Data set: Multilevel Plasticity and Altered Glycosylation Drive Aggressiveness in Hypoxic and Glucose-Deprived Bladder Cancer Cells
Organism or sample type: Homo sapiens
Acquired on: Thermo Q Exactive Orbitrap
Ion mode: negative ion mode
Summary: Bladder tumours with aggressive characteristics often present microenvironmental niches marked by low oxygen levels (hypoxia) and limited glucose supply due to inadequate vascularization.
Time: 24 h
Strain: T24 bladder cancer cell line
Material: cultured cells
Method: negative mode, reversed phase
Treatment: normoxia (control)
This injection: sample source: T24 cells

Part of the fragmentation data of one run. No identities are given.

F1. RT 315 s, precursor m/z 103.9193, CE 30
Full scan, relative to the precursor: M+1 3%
50.4788,3%
53.7881,3%
57.8420,3%
61.9872,5%
69.4557,3%
87.9244,7%
92.6294,5%
97.1945,3%
103.9193,100%

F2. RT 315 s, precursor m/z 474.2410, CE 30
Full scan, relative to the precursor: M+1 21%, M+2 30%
199.1705,100%
424.2493,14%

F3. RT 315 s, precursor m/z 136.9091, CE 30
87.9246,5%
92.9190,100%
93.0335,12%

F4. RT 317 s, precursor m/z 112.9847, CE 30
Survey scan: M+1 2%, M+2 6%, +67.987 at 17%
68.9946,100%

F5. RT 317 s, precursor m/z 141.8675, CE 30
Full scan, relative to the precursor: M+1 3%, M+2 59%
53.9704,3%
112.2657,5%
123.9013,27%
141.8677,100%

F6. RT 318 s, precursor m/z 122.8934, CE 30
67.7777,9%
78.9971,22%
81.5913,11%
86.8498,10%
95.0130,14%
95.6511,9%
107.3189,9%
119.6186,9%
122.8937,100%

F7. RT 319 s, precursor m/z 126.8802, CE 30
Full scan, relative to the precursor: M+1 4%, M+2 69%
56.8924,5%
98.9188,6%
126.8802,100%

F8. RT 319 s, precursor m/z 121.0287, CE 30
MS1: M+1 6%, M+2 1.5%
50.4990,3%
55.2883,3%
61.9873,4%
93.0337,7%
121.0287,100%

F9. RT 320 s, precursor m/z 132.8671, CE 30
68.9944,6%
83.9032,1%
112.9845,2%
117.1166,2%
132.8671,100%

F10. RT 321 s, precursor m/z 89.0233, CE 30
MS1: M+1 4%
53.1779,3%
56.2548,3%
56.5365,2%
58.6922,3%
63.3746,2%
73.2756,3%
73.4502,2%
78.1643,3%
89.0234,100%

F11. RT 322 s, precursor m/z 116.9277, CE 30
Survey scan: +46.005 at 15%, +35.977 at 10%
59.0126,2%
66.0085,6%
67.9653,1%
69.9745,1%
73.0283,6%
94.0741,1%
96.1211,1%
99.9248,23%
114.8866,2%
116.9277,100%

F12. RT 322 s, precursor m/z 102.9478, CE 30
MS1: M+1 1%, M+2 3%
52.1931,14%
60.1421,12%
87.9244,100%
98.9427,16%
100.6117,14%

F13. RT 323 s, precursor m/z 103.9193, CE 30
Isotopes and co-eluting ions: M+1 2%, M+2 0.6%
66.7173,3%
69.9735,3%
87.9243,4%
96.7471,3%
103.9194,100%

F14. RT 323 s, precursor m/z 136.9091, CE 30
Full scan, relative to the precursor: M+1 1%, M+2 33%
92.9190,100%
93.0335,18%
108.0210,4%

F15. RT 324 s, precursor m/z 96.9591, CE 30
78.9579,38%
79.9562,5%
96.9591,100%

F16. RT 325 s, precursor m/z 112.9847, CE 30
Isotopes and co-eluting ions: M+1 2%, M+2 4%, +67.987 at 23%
68.9946,100%

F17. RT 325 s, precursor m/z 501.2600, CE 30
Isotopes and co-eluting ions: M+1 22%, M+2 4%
61.9872,100%

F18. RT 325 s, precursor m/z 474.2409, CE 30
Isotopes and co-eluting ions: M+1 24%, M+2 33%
78.9579,9%
199.1705,100%
224.0695,5%
424.2485,27%

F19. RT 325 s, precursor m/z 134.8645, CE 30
90.9235,2%
90.9972,3%
91.9216,1%
92.0239,2%
95.9177,1%
107.9170,1%
129.1620,1%
134.8647,100%

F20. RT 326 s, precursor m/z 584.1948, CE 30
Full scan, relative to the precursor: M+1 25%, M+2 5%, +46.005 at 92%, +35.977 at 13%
78.9579,100%
138.9795,5%
165.0397,5%
199.1707,16%
210.0539,15%
224.0687,20%
480.1832,5%
524.1746,18%

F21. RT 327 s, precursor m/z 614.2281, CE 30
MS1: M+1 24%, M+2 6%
118.9655,12%
146.9606,100%
174.9558,86%

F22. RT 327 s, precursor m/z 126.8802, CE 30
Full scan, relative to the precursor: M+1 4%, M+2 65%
55.9230,3%
126.8802,100%

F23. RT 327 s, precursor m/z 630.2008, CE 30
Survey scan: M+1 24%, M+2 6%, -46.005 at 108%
61.9872,5%
78.9579,18%
87.9243,16%
101.9510,22%
102.9479,97%
145.9414,23%
146.9380,100%
189.9315,4%
190.9282,26%
524.1743,10%

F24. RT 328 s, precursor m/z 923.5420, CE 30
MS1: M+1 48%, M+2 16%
199.1704,100%
224.0694,6%
424.2490,24%
484.2689,9%

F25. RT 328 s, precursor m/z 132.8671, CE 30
68.9944,9%
99.9294,1%
101.9692,1%
112.9844,2%
132.8672,100%

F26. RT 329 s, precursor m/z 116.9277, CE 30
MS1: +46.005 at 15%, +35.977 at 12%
66.0085,7%
73.0281,7%
99.9249,31%
106.0688,2%
116.9277,100%

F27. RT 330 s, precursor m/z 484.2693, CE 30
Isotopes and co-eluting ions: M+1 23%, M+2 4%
78.9578,5%
199.1704,100%
200.1738,4%
224.0699,4%
424.2487,28%

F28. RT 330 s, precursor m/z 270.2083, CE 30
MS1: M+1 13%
165.0504,5%
165.0991,4%
209.1911,86%
253.1805,28%
270.2087,100%

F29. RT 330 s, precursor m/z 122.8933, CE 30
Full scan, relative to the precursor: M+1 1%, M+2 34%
55.1326,11%
78.9969,28%
105.9348,12%
118.3108,11%
118.3205,10%
122.8935,100%

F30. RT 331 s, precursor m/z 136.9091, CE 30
87.9241,6%
92.9190,100%
93.0334,15%
108.0209,5%

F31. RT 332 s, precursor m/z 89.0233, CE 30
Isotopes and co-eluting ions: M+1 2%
52.6749,4%
76.9124,4%
89.0233,100%

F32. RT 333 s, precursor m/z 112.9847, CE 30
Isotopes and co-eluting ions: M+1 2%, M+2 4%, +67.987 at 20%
68.9946,100%

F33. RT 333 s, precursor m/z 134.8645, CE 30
90.9239,2%
90.9970,2%
104.9264,1%
127.9976,1%
134.8647,100%

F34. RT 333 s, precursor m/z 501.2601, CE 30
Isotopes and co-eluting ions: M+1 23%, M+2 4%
61.9872,100%

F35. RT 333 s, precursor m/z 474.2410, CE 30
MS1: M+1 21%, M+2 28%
165.0560,6%
199.1704,100%
200.1744,5%
424.2488,24%
432.0145,4%

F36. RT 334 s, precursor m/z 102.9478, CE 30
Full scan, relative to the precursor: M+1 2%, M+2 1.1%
59.0125,22%
68.9801,15%
87.9243,100%

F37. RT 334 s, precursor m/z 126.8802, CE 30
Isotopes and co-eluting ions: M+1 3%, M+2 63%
67.0081,4%
123.0530,5%
126.8804,100%

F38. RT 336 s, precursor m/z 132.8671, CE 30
56.9527,1%
68.9944,7%
71.0126,1%
94.8597,1%
95.9770,1%
104.8715,1%
112.9839,1%
130.9244,1%
132.8672,100%

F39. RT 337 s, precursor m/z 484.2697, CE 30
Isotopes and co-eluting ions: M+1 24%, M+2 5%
78.9579,5%
199.1704,100%
424.2487,26%

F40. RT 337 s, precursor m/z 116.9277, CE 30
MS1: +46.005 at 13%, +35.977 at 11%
59.0125,2%
66.0085,3%
73.0283,3%
99.9247,22%
100.9245,2%
116.9278,100%

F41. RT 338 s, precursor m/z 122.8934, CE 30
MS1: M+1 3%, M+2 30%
78.9970,22%
87.0998,9%
87.9243,10%
94.9920,13%
113.0555,9%
122.8934,100%

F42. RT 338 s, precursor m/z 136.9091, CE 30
92.9190,100%
93.0334,19%
108.0207,6%

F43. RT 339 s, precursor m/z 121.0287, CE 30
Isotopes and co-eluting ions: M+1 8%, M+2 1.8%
56.3660,3%
82.3348,5%
92.4838,4%
93.0334,5%
98.6735,5%
121.0288,100%

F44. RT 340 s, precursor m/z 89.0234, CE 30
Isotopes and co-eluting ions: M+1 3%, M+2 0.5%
53.8733,3%
59.1330,3%
79.1860,3%
89.0234,100%

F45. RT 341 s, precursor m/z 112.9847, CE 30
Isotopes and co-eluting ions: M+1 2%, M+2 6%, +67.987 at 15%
68.9946,100%

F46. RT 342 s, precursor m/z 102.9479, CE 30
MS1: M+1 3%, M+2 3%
50.8513,17%
59.0124,23%
60.3693,17%
61.4305,17%
63.8214,17%
80.4296,17%
80.8261,19%
87.4375,23%
87.9243,100%
92.6280,26%

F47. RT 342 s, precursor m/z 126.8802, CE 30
67.0795,6%
85.8850,6%
118.9775,7%
126.8803,100%

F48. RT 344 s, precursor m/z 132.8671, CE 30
61.9869,1%
68.9945,5%
112.9845,2%
132.8671,100%

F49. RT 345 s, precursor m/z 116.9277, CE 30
59.0126,3%
66.0084,6%
73.0283,1%
99.9248,27%
104.9855,2%
116.9277,100%

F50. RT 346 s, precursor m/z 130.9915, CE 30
61.9871,100%

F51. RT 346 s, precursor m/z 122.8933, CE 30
52.9586,11%
78.9969,15%
87.9241,14%
117.1566,11%
122.8931,100%

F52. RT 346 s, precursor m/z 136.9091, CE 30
87.9245,5%
92.9190,100%
93.0336,17%
108.0210,5%

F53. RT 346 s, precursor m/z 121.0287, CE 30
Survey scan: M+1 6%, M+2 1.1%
54.9283,3%
56.0172,4%
61.9872,8%
104.1304,4%
121.0287,100%

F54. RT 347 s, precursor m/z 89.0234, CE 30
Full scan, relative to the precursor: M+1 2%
72.6294,3%
74.7265,3%
89.0234,100%

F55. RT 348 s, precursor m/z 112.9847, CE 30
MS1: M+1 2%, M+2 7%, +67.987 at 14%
68.9946,100%

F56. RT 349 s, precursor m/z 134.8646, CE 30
57.3985,1%
60.4149,1%
75.4156,1%
76.5739,1%
119.6042,1%
134.8647,100%

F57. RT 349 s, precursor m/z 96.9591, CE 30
78.9579,32%
79.9564,6%
96.9591,100%

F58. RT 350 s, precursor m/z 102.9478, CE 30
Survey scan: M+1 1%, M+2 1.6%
59.0125,15%
85.9290,14%
87.9242,100%
100.0032,14%

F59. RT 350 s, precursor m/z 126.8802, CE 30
79.0174,6%
117.8570,8%
126.8800,100%

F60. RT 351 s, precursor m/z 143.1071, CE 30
60.1105,8%
79.9564,100%
97.1527,7%
117.3996,8%
130.3795,7%
133.8449,8%
143.1073,81%
